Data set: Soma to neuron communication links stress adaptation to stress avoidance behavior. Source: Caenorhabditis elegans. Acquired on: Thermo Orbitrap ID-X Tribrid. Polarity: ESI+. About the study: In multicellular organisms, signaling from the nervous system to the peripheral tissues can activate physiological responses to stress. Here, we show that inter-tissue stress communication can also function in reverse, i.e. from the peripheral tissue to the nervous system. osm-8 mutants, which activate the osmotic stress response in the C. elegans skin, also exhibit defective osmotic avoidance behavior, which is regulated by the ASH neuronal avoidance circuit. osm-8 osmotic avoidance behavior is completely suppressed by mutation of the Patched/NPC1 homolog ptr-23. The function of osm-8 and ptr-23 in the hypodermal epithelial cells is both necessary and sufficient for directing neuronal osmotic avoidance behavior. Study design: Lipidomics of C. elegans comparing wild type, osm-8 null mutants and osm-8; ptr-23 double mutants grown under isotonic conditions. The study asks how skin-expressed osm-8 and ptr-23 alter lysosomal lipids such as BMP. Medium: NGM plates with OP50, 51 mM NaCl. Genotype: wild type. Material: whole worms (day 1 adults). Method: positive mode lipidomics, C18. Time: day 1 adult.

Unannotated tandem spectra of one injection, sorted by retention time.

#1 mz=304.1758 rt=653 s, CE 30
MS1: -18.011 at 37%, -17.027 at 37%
big peaks, over 20%: 139.0751	151.1691	70.9514	104.9374

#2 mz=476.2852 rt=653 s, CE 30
big peaks, over 20%: 332.9102	422.9014	184.8327	72.9146

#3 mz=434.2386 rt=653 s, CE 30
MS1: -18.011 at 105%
big peaks, over 20%: 256.0279	416.5593	303.9822	144.6501

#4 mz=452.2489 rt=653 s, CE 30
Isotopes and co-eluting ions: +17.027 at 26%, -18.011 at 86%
big peaks, over 20%: 363.3529	66.3132	366.2542

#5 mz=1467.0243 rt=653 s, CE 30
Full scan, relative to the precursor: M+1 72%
big peaks, over 20%: 903.6976	206.1388	321.0086	1450.5997	1104.3832	346.2549	583.9063	377.9731	332.3468	488.3467	1044.7529	865.9474	1294.4196	574.4894	847.6163	381.1476	1135.2302	224.9945	660.5248	983.2402	800.7715	568.0231

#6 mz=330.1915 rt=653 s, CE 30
big peaks, over 20%: 169.0855	58.7528	106.8795	68.5722

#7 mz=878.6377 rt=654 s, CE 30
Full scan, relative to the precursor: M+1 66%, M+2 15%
big peaks, over 20%: 184.0730
small peaks, up to 5%: 820.5817

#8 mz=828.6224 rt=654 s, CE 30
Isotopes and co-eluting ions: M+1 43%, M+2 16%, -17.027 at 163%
big peaks, over 20%: 184.0731
mid-size peaks, 5 to 20%: 778.9774
small peaks, up to 5%: 284.7694	185.1535	283.0279	392.2761

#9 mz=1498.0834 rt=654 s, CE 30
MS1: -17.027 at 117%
big peaks, over 20%: 184.0730
mid-size peaks, 5 to 20%: 758.5716	217.1341	153.2245

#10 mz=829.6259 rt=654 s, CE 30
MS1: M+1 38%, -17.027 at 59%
big peaks, over 20%: 184.0730	647.5020	146.9820
mid-size peaks, 5 to 20%: 771.4911	545.2299	521.9316	221.1779	178.9389

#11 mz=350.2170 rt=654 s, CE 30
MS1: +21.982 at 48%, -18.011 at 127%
big peaks, over 20%: 57.2684	80.5381	54.3532	209.9174	51.2012

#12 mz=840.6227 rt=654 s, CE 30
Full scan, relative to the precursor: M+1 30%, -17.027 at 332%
big peaks, over 20%: 184.0731
mid-size peaks, 5 to 20%: 88.1124	398.4675	261.2971

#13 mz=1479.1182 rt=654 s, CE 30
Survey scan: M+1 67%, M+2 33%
big peaks, over 20%: 184.0731
mid-size peaks, 5 to 20%: 587.5005	611.5061	464.2097

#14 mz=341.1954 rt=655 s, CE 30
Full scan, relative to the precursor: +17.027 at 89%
big peaks, over 20%: 75.6499	240.1504	225.5962

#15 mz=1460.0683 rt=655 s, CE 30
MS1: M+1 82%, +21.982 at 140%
big peaks, over 20%: 184.0737	896.9165
mid-size peaks, 5 to 20%: 373.3293

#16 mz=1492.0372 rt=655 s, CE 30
big peaks, over 20%: 184.0734	599.5050	611.5043	612.5058	600.5081	327.2877
mid-size peaks, 5 to 20%: 323.9829	185.0734	223.8222	1023.3615	308.9739	348.0479

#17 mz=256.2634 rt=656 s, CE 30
big peaks, over 20%: 256.2641	107.2880
mid-size peaks, 5 to 20%: 93.1435	75.5134	59.2753	140.1492	217.3723	183.4568

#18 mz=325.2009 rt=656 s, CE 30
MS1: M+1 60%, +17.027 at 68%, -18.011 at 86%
big peaks, over 20%: 289.1676	241.9308	169.0867	89.0240	224.8756

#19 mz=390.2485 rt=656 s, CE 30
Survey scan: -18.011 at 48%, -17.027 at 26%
big peaks, over 20%: 149.0231	147.3813
mid-size peaks, 5 to 20%: 57.4672	215.3257	73.4389	64.7964	167.9061	71.0856	83.2162

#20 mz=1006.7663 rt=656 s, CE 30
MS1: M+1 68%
big peaks, over 20%: 1006.7625	340.3206	184.1692	623.4895
mid-size peaks, 5 to 20%: 705.5765	906.6796	385.2708	202.1078	166.1595	585.3785	439.0443	859.1967
small peaks, up to 5%: 164.0889

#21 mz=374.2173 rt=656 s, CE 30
big peaks, over 20%: 241.8909	225.9584	244.8665	112.0614

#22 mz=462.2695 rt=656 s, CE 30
big peaks, over 20%: 159.8729	175.3118	163.8502	197.3326

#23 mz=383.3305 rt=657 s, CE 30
big peaks, over 20%: 383.3307	87.8743	163.1135	271.8425

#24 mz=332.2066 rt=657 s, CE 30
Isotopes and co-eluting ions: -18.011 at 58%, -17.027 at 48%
big peaks, over 20%: 77.9086	101.3079	148.7228

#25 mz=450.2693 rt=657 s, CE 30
big peaks, over 20%: 429.7917	386.1199	125.9655	65.9244

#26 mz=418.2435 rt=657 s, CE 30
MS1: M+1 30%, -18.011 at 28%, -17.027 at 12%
big peaks, over 20%: 167.4389	405.5204	295.8827	50.6139

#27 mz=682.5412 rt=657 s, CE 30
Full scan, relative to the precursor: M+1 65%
big peaks, over 20%: 608.0885	146.0485	250.2478	148.1331	118.0382	303.0605	171.8234	250.9669	549.6545	148.8095	545.6979	75.9516	139.1217	297.0531	512.8828	554.0126	100.0524	493.6625	561.9200	81.9748	317.3886	519.0773

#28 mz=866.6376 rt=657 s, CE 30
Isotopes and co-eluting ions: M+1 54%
big peaks, over 20%: 184.0731	185.0766
mid-size peaks, 5 to 20%: 793.1473	217.0732	422.9438	304.9571	111.1315	427.3367

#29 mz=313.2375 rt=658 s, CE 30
big peaks, over 20%: 130.4648	79.3064	220.9994	71.0037	81.4162	71.3534

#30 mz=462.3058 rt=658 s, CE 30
big peaks, over 20%: 235.7909	61.4634	63.5103	74.5591	258.5416	166.9030	121.4038	225.0042

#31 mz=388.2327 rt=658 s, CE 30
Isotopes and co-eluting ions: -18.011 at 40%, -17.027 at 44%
big peaks, over 20%: 93.3994	65.6904	337.2653	141.7035	165.6984

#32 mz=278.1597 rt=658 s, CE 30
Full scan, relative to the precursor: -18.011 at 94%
big peaks, over 20%: 149.0237	115.0754	92.8657	105.8605

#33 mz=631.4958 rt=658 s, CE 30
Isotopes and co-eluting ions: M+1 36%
big peaks, over 20%: 530.3761	474.3147	586.4339
mid-size peaks, 5 to 20%: 507.9319

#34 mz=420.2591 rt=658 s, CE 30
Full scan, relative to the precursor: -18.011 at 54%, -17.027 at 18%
big peaks, over 20%: 159.8727	368.0407	139.4425	161.5227	56.1488	200.0638	275.3755	76.4466

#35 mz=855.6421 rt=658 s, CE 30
big peaks, over 20%: 184.0733	669.3381	495.1426	185.0771	131.9672	211.9699

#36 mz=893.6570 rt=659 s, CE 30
big peaks, over 20%: 184.0729	534.0050	589.6378	465.6812	144.0777

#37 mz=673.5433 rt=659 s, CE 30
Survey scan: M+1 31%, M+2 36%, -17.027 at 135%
big peaks, over 20%: 88.1119
mid-size peaks, 5 to 20%: 88.1055	642.6142	213.8606

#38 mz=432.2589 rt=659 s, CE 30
big peaks, over 20%: 208.2215	79.6117	249.5323	244.7199

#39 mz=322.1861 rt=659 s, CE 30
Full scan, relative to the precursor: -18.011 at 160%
big peaks, over 20%: 69.8437	118.6853	75.9809	88.6543

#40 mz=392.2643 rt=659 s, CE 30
big peaks, over 20%: 149.0230	150.0267
mid-size peaks, 5 to 20%: 71.0854	208.1039	158.0354	381.1057	61.9392

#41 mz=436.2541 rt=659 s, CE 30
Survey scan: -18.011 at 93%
big peaks, over 20%: 321.7892	298.3489	124.9619	89.0191

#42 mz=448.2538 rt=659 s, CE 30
big peaks, over 20%: 161.3253	408.7817	89.0715	424.3405	76.8414	69.2163	55.7614	63.5840

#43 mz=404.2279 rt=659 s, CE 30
big peaks, over 20%: 177.2964	57.0329	173.8389	300.6607	97.0415

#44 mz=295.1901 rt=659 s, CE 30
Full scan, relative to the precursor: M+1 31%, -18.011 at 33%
big peaks, over 20%: 206.0270	73.9955	57.5403	80.8217	76.2809	91.0595

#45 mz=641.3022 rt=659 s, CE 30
big peaks, over 20%: 86.3991	105.5827	99.3603

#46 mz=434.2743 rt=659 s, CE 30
big peaks, over 20%: 177.1511	347.7167	104.0764	106.9875

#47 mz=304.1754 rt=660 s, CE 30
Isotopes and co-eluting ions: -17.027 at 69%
big peaks, over 20%: 62.8774	53.8602

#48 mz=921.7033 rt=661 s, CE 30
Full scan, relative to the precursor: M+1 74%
big peaks, over 20%: 184.0733	671.2969	493.2552	606.2385

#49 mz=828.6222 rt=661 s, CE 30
big peaks, over 20%: 184.0737	330.3059	195.8374	262.7631

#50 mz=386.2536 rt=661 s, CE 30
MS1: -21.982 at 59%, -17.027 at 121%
big peaks, over 20%: 63.0255	63.9333	341.7643	94.0676	266.1138

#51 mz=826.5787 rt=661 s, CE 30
big peaks, over 20%: 184.0726
mid-size peaks, 5 to 20%: 185.0765	186.0781	660.5064	647.4977	763.6511

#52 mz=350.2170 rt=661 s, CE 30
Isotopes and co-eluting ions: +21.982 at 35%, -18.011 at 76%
big peaks, over 20%: 205.2188	56.0447	308.8156	177.7849	287.8672	79.0360	69.9123	97.8614	103.8655	187.9793	54.9513	152.0988	250.1138	82.1059	174.9249	218.0242	328.9992	265.9324	68.9164	84.0769	311.3403	160.1611

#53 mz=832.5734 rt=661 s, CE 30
big peaks, over 20%: 184.0731	146.9815
mid-size peaks, 5 to 20%: 649.4999	659.5002	648.5120	660.5109	773.5021	784.4933
small peaks, up to 5%: 524.3130	113.9798	185.0766	659.6279	747.9140	239.2881

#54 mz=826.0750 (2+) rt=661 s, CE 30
big peaks, over 20%: 184.0730	186.0781
mid-size peaks, 5 to 20%: 185.0770	647.5067	187.0815	771.5059
small peaks, up to 5%: 168.1251

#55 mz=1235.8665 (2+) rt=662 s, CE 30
big peaks, over 20%: 184.0734
mid-size peaks, 5 to 20%: 659.4973	842.5634	843.5760	783.4953	220.7864	185.0766	524.3192	713.5594	432.2300	279.1822	1779.7571	227.1893	1093.9788	195.6642	195.1750	422.7742	591.6218	312.5441

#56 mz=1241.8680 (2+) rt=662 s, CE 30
big peaks, over 20%: 184.0729	659.4996	842.5568
mid-size peaks, 5 to 20%: 783.4918	820.5841	524.3156	660.5059	843.5768	784.5047	637.5269	598.6406
small peaks, up to 5%: 592.0896	1572.6503

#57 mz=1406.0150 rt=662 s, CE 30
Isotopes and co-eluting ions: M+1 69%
big peaks, over 20%: 184.0738	409.0401	359.6074	312.2517

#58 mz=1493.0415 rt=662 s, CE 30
big peaks, over 20%: 736.9890	522.7586	757.8818	210.9140

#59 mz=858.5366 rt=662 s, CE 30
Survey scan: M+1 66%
big peaks, over 20%: 162.9565	799.4689	104.9241	241.8903	414.2342	352.6772

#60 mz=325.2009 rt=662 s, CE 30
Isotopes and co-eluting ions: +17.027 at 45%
big peaks, over 20%: 237.2088	111.8865	303.1808	219.4769	128.6151

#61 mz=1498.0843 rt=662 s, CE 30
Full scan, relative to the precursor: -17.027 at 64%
big peaks, over 20%: 184.0735
mid-size peaks, 5 to 20%: 1212.0011	1491.6672	880.0386	407.0421	319.6800	216.9116

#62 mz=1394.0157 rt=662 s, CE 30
big peaks, over 20%: 348.8882	902.4781

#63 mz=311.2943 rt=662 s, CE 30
big peaks, over 20%: 2117.1443	1239.6805
